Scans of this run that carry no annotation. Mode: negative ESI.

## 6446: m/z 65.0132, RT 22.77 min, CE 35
big peaks (30-100%): m/z 65.0133
small peaks (0-10%): m/z 64.0054

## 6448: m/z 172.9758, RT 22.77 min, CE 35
big peaks (30-100%): m/z 74.9926 132.9832 154.9589 172.9761
mid-size peaks (10-30%): m/z 65.0133 90.9701 119.0240 132.0556 146.0350
small peaks (0-10%): m/z 91.0289 106.0399 131.0352 133.9841 146.0716 154.9466

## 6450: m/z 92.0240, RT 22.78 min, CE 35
big peaks (30-100%): m/z 65.0133 92.0241
small peaks (0-10%): m/z 50.0024

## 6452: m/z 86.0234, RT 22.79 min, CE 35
big peaks (30-100%): m/z 86.0234
small peaks (0-10%): m/z 50.3394 58.0285 59.4801 61.9092 64.4821 70.1117 72.8131 73.1102 75.5880 83.5572

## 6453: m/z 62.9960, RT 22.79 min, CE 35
big peaks (30-100%): m/z 62.9961
small peaks (0-10%): m/z 60.9918

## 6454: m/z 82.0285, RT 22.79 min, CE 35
big peaks (30-100%): m/z 82.0286
mid-size peaks (10-30%): m/z 65.9973
small peaks (0-10%): m/z 55.0177 64.0180 66.0085

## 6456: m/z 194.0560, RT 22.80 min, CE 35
big peaks (30-100%): m/z 50.9916 64.0110 87.9393 97.0392 109.0396 123.0553 124.0502 134.9812 136.9392 152.0453 159.1606 166.1873 167.0354 167.0449 191.9752 194.0564

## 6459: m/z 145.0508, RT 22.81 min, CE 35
big peaks (30-100%): m/z 118.0399 145.0509
mid-size peaks (10-30%): m/z 77.0132
small peaks (0-10%): m/z 64.0181 65.0133 105.0320

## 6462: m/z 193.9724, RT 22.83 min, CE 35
big peaks (30-100%): m/z 193.9724
small peaks (0-10%): m/z 57.9406 61.9870 65.9973 66.9845 82.0396 94.0523 109.0396 110.0346 167.0357 191.9751

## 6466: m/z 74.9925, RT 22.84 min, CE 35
big peaks (30-100%): m/z 74.9925

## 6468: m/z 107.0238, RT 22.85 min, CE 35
big peaks (30-100%): m/z 65.0133
small peaks (0-10%): m/z 65.9973 66.0085

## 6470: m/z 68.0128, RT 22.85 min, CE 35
big peaks (30-100%): m/z 50.0024 68.0129
small peaks (0-10%): m/z 65.9973

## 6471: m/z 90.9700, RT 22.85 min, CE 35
big peaks (30-100%): m/z 90.9701
mid-size peaks (10-30%): m/z 50.0024
small peaks (0-10%): m/z 59.9662 64.0055 64.0181 65.0133 74.9896

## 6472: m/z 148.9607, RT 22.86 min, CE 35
big peaks (30-100%): m/z 74.9925 148.9608
small peaks (0-10%): m/z 106.0398

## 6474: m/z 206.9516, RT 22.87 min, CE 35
big peaks (30-100%): m/z 206.9519
small peaks (0-10%): m/z 74.9925 132.9833

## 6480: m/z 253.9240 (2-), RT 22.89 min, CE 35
big peaks (30-100%): m/z 74.9926 227.9445 228.4447 236.9504 240.9119 240.9341 241.4348 249.9279 249.9410 253.9225
mid-size peaks (10-30%): m/z 218.9322 223.9605 249.4300 250.4397 262.9301 271.9632 328.9373 388.9216

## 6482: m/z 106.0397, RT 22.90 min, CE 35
big peaks (30-100%): m/z 106.0398
mid-size peaks (10-30%): m/z 64.0180 65.0132
small peaks (0-10%): m/z 65.9972

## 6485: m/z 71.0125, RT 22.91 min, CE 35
big peaks (30-100%): m/z 71.0126
small peaks (0-10%): m/z 50.8020 53.4818 56.3499 56.5740 57.0873 57.0890 60.7322 60.9223 65.3349 66.8222

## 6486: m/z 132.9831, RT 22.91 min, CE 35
big peaks (30-100%): m/z 132.9832
small peaks (0-10%): m/z 64.0179 65.0133 67.0289 74.9925 82.0398 91.0289 92.0240 92.0321 93.0000 105.0445 106.0398

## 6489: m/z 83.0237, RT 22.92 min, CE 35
big peaks (30-100%): m/z 83.0238
small peaks (0-10%): m/z 65.0132 65.9973 68.0003

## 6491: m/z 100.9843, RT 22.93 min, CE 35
big peaks (30-100%): m/z 58.0286 74.9925
mid-size peaks (10-30%): m/z 56.9946 57.0334 60.9918 63.9631 83.0239

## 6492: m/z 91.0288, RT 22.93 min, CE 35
big peaks (30-100%): m/z 91.0289
mid-size peaks (10-30%): m/z 50.0024 74.9895
small peaks (0-10%): m/z 59.0127 64.0180 65.0132

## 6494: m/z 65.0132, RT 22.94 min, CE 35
big peaks (30-100%): m/z 65.0133
small peaks (0-10%): m/z 64.0054

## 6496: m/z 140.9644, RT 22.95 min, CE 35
big peaks (30-100%): m/z 74.9925
small peaks (0-10%): m/z 63.9612 99.0551 114.0087

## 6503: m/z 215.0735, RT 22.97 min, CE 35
big peaks (30-100%): m/z 215.0736
mid-size peaks (10-30%): m/z 65.9570 66.9648 148.9609 149.1155
small peaks (0-10%): m/z 74.9925 92.0493 93.0526 132.9832 138.0386 142.9964 143.9997 144.0078 147.0998 159.0107 174.9403 188.9535 192.9509

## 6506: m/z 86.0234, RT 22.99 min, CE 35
big peaks (30-100%): m/z 86.0235
small peaks (0-10%): m/z 53.9659 57.9921 58.0286 59.0126 65.9038 68.0129 72.8764 83.9729

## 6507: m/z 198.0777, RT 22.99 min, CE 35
big peaks (30-100%): m/z 157.0511 171.0668 172.9761 198.0775
mid-size peaks (10-30%): m/z 65.0133 74.9926 78.9177 80.9155 89.0132 91.0289 106.0397 130.0400 132.9831 144.0557 156.0557 158.0586
small peaks (0-10%): m/z 93.0332 141.0004

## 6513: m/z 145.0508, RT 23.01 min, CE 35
big peaks (30-100%): m/z 118.0399 145.0510
mid-size peaks (10-30%): m/z 77.0132
small peaks (0-10%): m/z 64.0180 65.0133 105.0319

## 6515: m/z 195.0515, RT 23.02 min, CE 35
big peaks (30-100%): m/z 74.9924 78.9174 82.0396 125.0342 136.9390 168.0555
mid-size peaks (10-30%): m/z 59.0796 64.0015 74.0510 83.0239 109.9442 110.0348 136.0495 153.1591 169.0506 169.9666 182.9566 192.9717

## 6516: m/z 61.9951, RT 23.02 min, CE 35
big peaks (30-100%): m/z 61.9871 61.9952
small peaks (0-10%): m/z 60.9919

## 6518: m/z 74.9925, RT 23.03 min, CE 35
big peaks (30-100%): m/z 74.9925

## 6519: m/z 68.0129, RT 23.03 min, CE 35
big peaks (30-100%): m/z 50.0024 68.0130
small peaks (0-10%): m/z 65.9973

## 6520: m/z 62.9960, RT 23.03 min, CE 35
big peaks (30-100%): m/z 62.9961

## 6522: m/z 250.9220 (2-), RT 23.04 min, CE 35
big peaks (30-100%): m/z 202.9468 215.9372 216.4374 224.9420 225.4424 237.9321 268.9644 276.9424
mid-size peaks (10-30%): m/z 74.9925 211.9526 224.9534 228.9264 232.9519 237.9043 238.4323 250.9212 268.9086 294.9526

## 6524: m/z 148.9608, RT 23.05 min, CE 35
big peaks (30-100%): m/z 74.9925 148.9608
small peaks (0-10%): m/z 106.0400

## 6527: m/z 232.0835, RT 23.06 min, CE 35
big peaks (30-100%): m/z 74.9925 191.9750
mid-size peaks (10-30%): m/z 82.0397 109.0393 162.0666 163.0618 192.9714 218.9508 218.9631 232.0835
small peaks (0-10%): m/z 65.0133 65.9972 134.0349 136.0505 175.0614 178.0618 205.0735 206.9511

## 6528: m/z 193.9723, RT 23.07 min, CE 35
big peaks (30-100%): m/z 193.9725
small peaks (0-10%): m/z 66.9229 67.0290 68.0131 74.9926 81.0445 82.0398 97.0395 98.0234 109.0394 119.0239 123.0553 135.0190 135.0551 164.0458 167.0351 167.0451 191.9747

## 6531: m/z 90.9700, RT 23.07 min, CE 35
big peaks (30-100%): m/z 90.9700
mid-size peaks (10-30%): m/z 50.0024
small peaks (0-10%): m/z 56.9781 64.0053 64.0180 65.0133 70.0022 74.9895

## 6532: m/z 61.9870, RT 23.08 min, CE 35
big peaks (30-100%): m/z 61.9871 61.9952
small peaks (0-10%): m/z 60.9919

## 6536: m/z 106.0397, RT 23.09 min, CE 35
big peaks (30-100%): m/z 106.0398
mid-size peaks (10-30%): m/z 64.0180 65.0133
small peaks (0-10%): m/z 65.9972 79.0289

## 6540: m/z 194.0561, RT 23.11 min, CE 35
big peaks (30-100%): m/z 65.0133 65.9973 68.0129 81.0446 82.0397 109.0396 110.0233 123.0552 125.0344 133.9841 134.0347 137.0344 152.0457 167.0356 167.0446 176.0457 191.9751 194.0564

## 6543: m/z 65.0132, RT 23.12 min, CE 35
big peaks (30-100%): m/z 65.0133
small peaks (0-10%): m/z 64.0055

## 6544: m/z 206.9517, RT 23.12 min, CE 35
big peaks (30-100%): m/z 206.9518
small peaks (0-10%): m/z 74.9926 132.9832

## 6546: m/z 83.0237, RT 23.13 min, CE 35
big peaks (30-100%): m/z 83.0238
small peaks (0-10%): m/z 56.0003 65.0133 65.9972 68.0004

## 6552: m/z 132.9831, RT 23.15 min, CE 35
big peaks (30-100%): m/z 132.9832
small peaks (0-10%): m/z 64.0180 65.0132 65.9973 67.0288 74.9925 82.0397 91.0289 92.0242 92.0321 92.9999 105.0446 106.0398

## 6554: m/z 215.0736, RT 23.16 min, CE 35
big peaks (30-100%): m/z 215.0735
mid-size peaks (10-30%): m/z 65.9570 66.9648 148.9608 149.1154
small peaks (0-10%): m/z 74.9924 92.0494 93.0526 132.9832 138.0385 139.0418 142.9963 143.9996 144.0079 147.0997 159.0108 174.9400 188.0456

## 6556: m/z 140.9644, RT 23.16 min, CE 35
big peaks (30-100%): m/z 74.9925
small peaks (0-10%): m/z 63.9612 99.0551 114.0087

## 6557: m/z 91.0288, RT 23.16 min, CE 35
big peaks (30-100%): m/z 91.0289
mid-size peaks (10-30%): m/z 50.0024 74.9895
small peaks (0-10%): m/z 59.9660 64.0054 64.0180 65.0133

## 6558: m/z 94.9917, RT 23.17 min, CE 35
big peaks (30-100%): m/z 76.9688 94.9917
small peaks (0-10%): m/z 68.0129

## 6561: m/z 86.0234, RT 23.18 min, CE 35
big peaks (30-100%): m/z 86.0235
small peaks (0-10%): m/z 57.9922 58.0285 59.0126 68.0130 76.0482

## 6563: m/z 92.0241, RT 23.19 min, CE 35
big peaks (30-100%): m/z 65.0133 92.0242
small peaks (0-10%): m/z 50.0024

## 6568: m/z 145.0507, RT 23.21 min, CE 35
big peaks (30-100%): m/z 118.0399 145.0510
mid-size peaks (10-30%): m/z 77.0133
small peaks (0-10%): m/z 64.0181 65.0133 91.0288 104.0242 105.0320

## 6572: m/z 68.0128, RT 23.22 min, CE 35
big peaks (30-100%): m/z 50.0024 68.0129
small peaks (0-10%): m/z 65.9973

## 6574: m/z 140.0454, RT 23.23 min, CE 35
big peaks (30-100%): m/z 74.9925 82.0398 83.0238
mid-size peaks (10-30%): m/z 98.0345 140.0457
small peaks (0-10%): m/z 97.0395 98.0233

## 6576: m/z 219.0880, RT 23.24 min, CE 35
big peaks (30-100%): m/z 65.0134 65.9973 74.9926 82.0396 92.0242 106.0398 107.0239 136.0506 137.0344 148.0504 150.0660 152.9534 160.0507 162.0659 177.0771 190.9742 192.0769 219.0881

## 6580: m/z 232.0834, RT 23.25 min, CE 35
big peaks (30-100%): m/z 191.9749
mid-size peaks (10-30%): m/z 74.9926 82.0399 122.0348 123.0554 147.0665 148.0501 178.0615 192.9718 205.0726 232.0837
small peaks (0-10%): m/z 65.9972 83.0239 105.0445 109.0395 121.0396 134.0349 162.0668

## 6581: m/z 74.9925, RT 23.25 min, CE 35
big peaks (30-100%): m/z 74.9926

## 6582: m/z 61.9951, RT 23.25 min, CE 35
big peaks (30-100%): m/z 61.9871 61.9952
small peaks (0-10%): m/z 60.9919

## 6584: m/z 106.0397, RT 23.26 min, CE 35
big peaks (30-100%): m/z 106.0398
mid-size peaks (10-30%): m/z 65.0133
small peaks (0-10%): m/z 64.0180 70.9454 74.0624 79.0289

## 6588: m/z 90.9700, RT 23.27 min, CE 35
big peaks (30-100%): m/z 90.9701
mid-size peaks (10-30%): m/z 50.0024
small peaks (0-10%): m/z 59.9659 64.0180 74.9895

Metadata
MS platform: Q Exactive
This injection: setting: Puget Sound seawater, 8 m depth, summer; method: HILIC negative mode DDA; material: marine particulate matter on filter; latitude and longitude as deposited: 48.15 N, 123.01 W; treatment: 13C7,15N-labelled homarine; dose: 90 nM; time: 96 hours
Data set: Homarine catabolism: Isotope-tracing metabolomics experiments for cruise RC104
